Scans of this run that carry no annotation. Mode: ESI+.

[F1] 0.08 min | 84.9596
**Tall (30-100%)** 84.9104
**Short (0-10%)** 84.9490

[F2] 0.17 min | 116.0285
**Tall (30-100%)** 62.9901, 66.0190, 70.0654, 71.9293, 72.9376, 72.9851, 84.9591, 90.9041
**Medium (10-30%)** 76.9315, 86.0164

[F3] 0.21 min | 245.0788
**Tall (30-100%)** 62.9293, 126.9237, 144.9382, 149.9784, 175.9046, 191.9559, 229.8703
**Medium (10-30%)** 87.8744, 124.8743, 230.0571

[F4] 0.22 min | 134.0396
**Tall (30-100%)** 60.9868, 71.9292, 80.0494, 92.8987, 92.9495
**Medium (10-30%)** 62.9818, 64.9283, 84.9602, 93.0090
**Short (0-10%)** 92.9751

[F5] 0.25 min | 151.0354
**Tall (30-100%)** 68.9822
**Medium (10-30%)** 66.0175, 69.9825, 108.0686, 110.0349, 122.0928, 135.0276
**Short (0-10%)** 60.9368, 67.0196, 68.9408

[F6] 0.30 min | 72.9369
**Tall (30-100%)** 61.5119, 67.9246
**Medium (10-30%)** 61.5320, 61.5560
**Short (0-10%)** 61.5644, 61.5726

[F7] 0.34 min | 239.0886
**Tall (30-100%)** 113.9657, 151.9222, 199.8536, 220.8728, 222.0696
**Medium (10-30%)** 119.0422, 167.9503, 199.1027, 220.9096
**Short (0-10%)** 172.8705

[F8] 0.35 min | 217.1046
**Tall (30-100%)** 66.9257, 72.0814, 83.0487, 111.0400, 113.9072, 115.0307, 136.9301, 162.9515, 166.9566, 173.0782

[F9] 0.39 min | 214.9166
**Tall (30-100%)** 69.0325, 84.9582, 97.9629, 108.9850, 114.9965, 127.0252, 140.9165, 198.9315
**Medium (10-30%)** 96.9404, 99.9437

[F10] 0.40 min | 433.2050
**Tall (30-100%)** 278.9160, 301.8037, 336.3036, 363.9102, 375.8228, 375.8672, 388.7461, 396.8058, 398.8380
**Medium (10-30%)** 191.0790

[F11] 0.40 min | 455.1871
**Tall (30-100%)** 302.2948, 334.8395, 334.8628, 363.8559, 402.8240, 455.1856
**Medium (10-30%)** 299.1611, 306.9373, 403.7881, 413.7764

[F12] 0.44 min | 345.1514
**Tall (30-100%)** 72.9361, 136.0601, 249.8688, 258.8879, 277.8299, 280.8420
**Medium (10-30%)** 165.1933, 282.9247, 299.0777, 310.8815

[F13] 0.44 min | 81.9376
**Tall (30-100%)** 65.9393, 65.9633
**Medium (10-30%)** 66.1080

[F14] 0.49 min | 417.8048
**Tall (30-100%)** 296.3207, 330.1214, 359.8310, 360.7883, 362.0858
**Medium (10-30%)** 162.9362, 305.7892, 342.2394, 383.1991
**Short (0-10%)** 360.9789

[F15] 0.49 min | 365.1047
**Tall (30-100%)** 84.9590, 185.0396, 192.8778, 203.0549, 267.8563, 274.8216, 297.8097, 310.7931, 320.8620, 328.8832

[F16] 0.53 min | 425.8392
**Tall (30-100%)** 136.0636
**Medium (10-30%)** 113.0339, 165.0590, 327.7972, 349.8214, 371.7946, 378.8303, 385.7579, 392.8571
**Short (0-10%)** 304.3528

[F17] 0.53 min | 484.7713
**Tall (30-100%)** 378.8902, 407.7408, 408.1692, 428.7215, 428.7898, 439.2409
**Medium (10-30%)** 409.0739, 427.4250, 431.9323, 432.4078

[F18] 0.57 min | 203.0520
**Tall (30-100%)** 84.9580, 89.9365, 152.9767
**Medium (10-30%)** 106.0156, 112.0757, 115.9660, 123.9685, 153.1185, 177.8504
**Short (0-10%)** 147.1338

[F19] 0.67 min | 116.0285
**Tall (30-100%)** 69.9321, 70.0645, 72.0796, 72.9367, 72.9872, 90.9039, 99.0437
**Medium (10-30%)** 75.0010, 77.9420
**Short (0-10%)** 69.9626

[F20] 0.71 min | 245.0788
**Tall (30-100%)** 135.0789, 142.9407, 144.9169, 172.1082, 185.9084
**Medium (10-30%)** 204.0606, 218.8263
**Short (0-10%)** 95.0265, 108.8687, 142.9754

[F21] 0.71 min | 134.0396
**Tall (30-100%)** 60.9857, 70.0638, 86.0166, 92.9003, 104.9555, 118.9212, 119.0324
**Medium (10-30%)** 74.9996, 105.8853
**Short (0-10%)** 86.0660

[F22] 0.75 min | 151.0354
**Tall (30-100%)** 68.9409, 68.9811, 78.9847, 83.0152, 96.9355, 122.9669
**Medium (10-30%)** 70.9786, 84.0173, 86.9932, 108.0669

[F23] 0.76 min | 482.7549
**Tall (30-100%)** 405.2479, 407.7996, 421.7831, 441.2334
**Medium (10-30%)** 188.9447, 324.9273, 424.7465, 431.7852, 450.2563, 466.6895

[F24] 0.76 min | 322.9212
**Tall (30-100%)** 84.9594, 112.0508, 201.8822, 222.0488
**Medium (10-30%)** 120.9241, 164.8726, 247.2055, 263.8799, 267.1926
**Short (0-10%)** 84.9903

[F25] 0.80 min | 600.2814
**Tall (30-100%)** 582.2716, 583.2713
**Medium (10-30%)** 60.0547, 85.0627, 584.2738
**Short (0-10%)** 512.6136, 522.2399, 572.1141, 583.3374, 600.2870

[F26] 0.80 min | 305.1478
**Tall (30-100%)** 80.9471, 111.8888, 145.0248, 184.0495, 186.0577, 188.0756, 217.8217, 226.8593, 260.1473, 261.1385

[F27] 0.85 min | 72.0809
**Tall (30-100%)** 70.0649, 72.0797

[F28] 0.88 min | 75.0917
**Tall (30-100%)** 71.2659

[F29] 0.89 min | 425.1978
**Tall (30-100%)** 221.1245, 263.1442, 425.1945
**Medium (10-30%)** 222.9063, 246.1206, 254.0167, 383.1711
**Short (0-10%)** 208.0418, 264.1487, 311.7960

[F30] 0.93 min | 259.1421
**Tall (30-100%)** 84.9589, 131.0114, 143.0127, 145.0047, 147.0225, 159.0428, 171.0447, 174.0319, 183.0412, 259.1397

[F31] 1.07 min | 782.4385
**Tall (30-100%)** 82.9434, 256.8171, 490.6525, 550.6155, 608.5630, 666.5271, 668.5215, 724.4843
**Medium (10-30%)** 663.8751, 669.5743

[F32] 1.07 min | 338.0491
**Tall (30-100%)** 111.1053, 136.1459, 222.9724, 280.0889
**Medium (10-30%)** 193.8640

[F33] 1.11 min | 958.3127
**Tall (30-100%)** 302.8285, 745.5743, 782.4307, 784.4504, 785.2921
**Medium (10-30%)** 80.9460, 82.9447, 367.1525, 786.4354, 797.5048

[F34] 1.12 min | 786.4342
**Tall (30-100%)** 308.8786, 380.3617, 479.7387, 537.7902, 552.5920, 604.5620, 608.5627, 610.5671, 668.5200, 670.5018

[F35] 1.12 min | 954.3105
**Tall (30-100%)** 780.4504, 782.4420
**Medium (10-30%)** 247.0555, 403.3143, 778.8131, 779.7246, 784.6876
**Short (0-10%)** 613.9907, 780.5408

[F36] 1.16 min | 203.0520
**Tall (30-100%)** 86.4677, 112.1103, 129.1383
**Medium (10-30%)** 71.1015, 112.6434, 122.2290

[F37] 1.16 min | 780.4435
**Tall (30-100%)** 258.8141, 432.6891, 490.6509, 548.6068, 664.5258
**Medium (10-30%)** 254.8258, 312.7762, 372.7349, 546.6078, 724.4832

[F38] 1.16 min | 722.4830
**Tall (30-100%)** 256.8195, 258.8182, 370.7337, 430.6903, 431.1726, 432.6903, 464.4076, 480.2727, 546.6103, 604.5779

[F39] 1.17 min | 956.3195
**Tall (30-100%)** 780.4420, 782.4428
**Medium (10-30%)** 80.9467, 256.8175, 372.7372, 432.6889, 664.5289, 668.5153, 784.4417
**Short (0-10%)** 768.3613

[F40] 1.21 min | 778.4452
**Tall (30-100%)** 374.7293, 428.6903, 488.6541, 546.6100, 548.6021, 604.5689, 662.5208, 664.5220, 778.4454
**Medium (10-30%)** 430.6915

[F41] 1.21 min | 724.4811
**Tall (30-100%)** 254.8240, 256.8200, 436.6835, 488.6521, 608.5632
**Medium (10-30%)** 258.8127, 316.7737, 432.6946, 434.6899, 606.5600

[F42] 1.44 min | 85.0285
**Tall (30-100%)** 80.9146, 81.3533

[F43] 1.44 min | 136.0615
**Tall (30-100%)** 80.9451, 94.0633, 121.0366, 136.0593
**Medium (10-30%)** 103.0356
**Short (0-10%)** 80.9678, 80.9866, 82.0424, 94.1322, 126.0076

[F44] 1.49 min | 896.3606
**Tall (30-100%)** 198.8624, 662.5198, 778.4358, 780.4379, 782.4360
**Medium (10-30%)** 503.2522, 546.6044, 666.5148, 722.5489, 770.2430

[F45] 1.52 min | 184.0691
**Tall (30-100%)** 116.0686, 126.0542
**Medium (10-30%)** 125.1466
**Short (0-10%)** 102.1371, 114.0509, 116.1170, 125.1621, 126.1056

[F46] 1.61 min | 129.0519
**Tall (30-100%)** 70.0631, 84.0430, 90.9023
**Short (0-10%)** 70.0858, 81.0900, 84.0722

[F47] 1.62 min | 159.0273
**Tall (30-100%)** 60.0807, 98.8145
**Medium (10-30%)** 80.5845
**Short (0-10%)** 60.2948

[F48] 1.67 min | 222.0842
**Tall (30-100%)** 122.0792, 149.0201, 164.9284, 169.0911
**Medium (10-30%)** 196.8551
**Short (0-10%)** 169.1260

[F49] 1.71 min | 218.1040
**Tall (30-100%)** 68.0482, 84.0437, 114.0528, 132.0663, 218.1017
**Medium (10-30%)** 130.0860, 163.8564, 177.0701
**Short (0-10%)** 84.0871, 147.0074

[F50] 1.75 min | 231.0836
**Tall (30-100%)** 80.9480, 81.0689, 82.9436, 120.0992, 130.0473
**Medium (10-30%)** 173.0972
**Short (0-10%)** 80.9737, 120.1455, 184.9413, 216.8330

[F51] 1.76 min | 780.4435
**Tall (30-100%)** 80.9477, 254.8216, 256.8200, 546.6183, 548.6088, 604.5673, 606.5663, 608.5568, 664.5214, 666.5108

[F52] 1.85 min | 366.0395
**Tall (30-100%)** 80.9469, 174.0132, 192.0235, 348.0271
**Medium (10-30%)** 68.0156, 132.9902, 188.0905, 193.0240, 242.0405, 244.0144

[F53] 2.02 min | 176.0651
**Tall (30-100%)** 71.0696, 132.0789
**Medium (10-30%)** 71.0927
**Short (0-10%)** 132.1266, 160.8509

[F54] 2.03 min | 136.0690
**Tall (30-100%)** 80.9480, 81.9376, 91.0533, 92.0578, 94.8956, 119.0352
**Medium (10-30%)** 91.0787, 95.0428, 110.0571
**Short (0-10%)** 80.9725

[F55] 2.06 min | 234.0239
**Tall (30-100%)** 176.0645
**Medium (10-30%)** 134.8910, 160.0933, 177.0643, 179.0644
**Short (0-10%)** 100.0212, 103.0115

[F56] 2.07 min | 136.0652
**Tall (30-100%)** 80.9469, 96.0543, 121.0384
**Short (0-10%)** 80.9741, 96.0972, 125.9494

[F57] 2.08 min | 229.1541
**Tall (30-100%)** 123.1146, 142.0854, 152.1042, 171.0600, 189.9914, 229.1524
**Medium (10-30%)** 110.0836, 138.0053, 171.1139, 172.1031

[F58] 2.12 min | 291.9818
**Tall (30-100%)** 176.0653
**Medium (10-30%)** 208.0664
**Short (0-10%)** 103.9453, 159.0251, 175.0817, 176.2164, 259.7928

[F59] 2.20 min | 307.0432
**Tall (30-100%)** 80.9466, 211.0216
**Medium (10-30%)** 80.9682, 134.9978, 170.8324
**Short (0-10%)** 101.9954, 150.0943, 211.0726, 211.0834, 236.0038

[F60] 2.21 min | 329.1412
**Tall (30-100%)** 176.0646
**Medium (10-30%)** 130.0485, 132.0996, 147.0750
**Short (0-10%)** 176.1387, 176.8274, 195.0186, 251.8664

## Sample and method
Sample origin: Homo sapiens
Acquired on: 6540 Q-TOF LC/MS
Run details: time: 16 h; material: MAIT cells (CD161+ TCR Va7.2+), intracellular extract; treatment: IL-12/IL-18 plus anti-CD3/CD28
Study: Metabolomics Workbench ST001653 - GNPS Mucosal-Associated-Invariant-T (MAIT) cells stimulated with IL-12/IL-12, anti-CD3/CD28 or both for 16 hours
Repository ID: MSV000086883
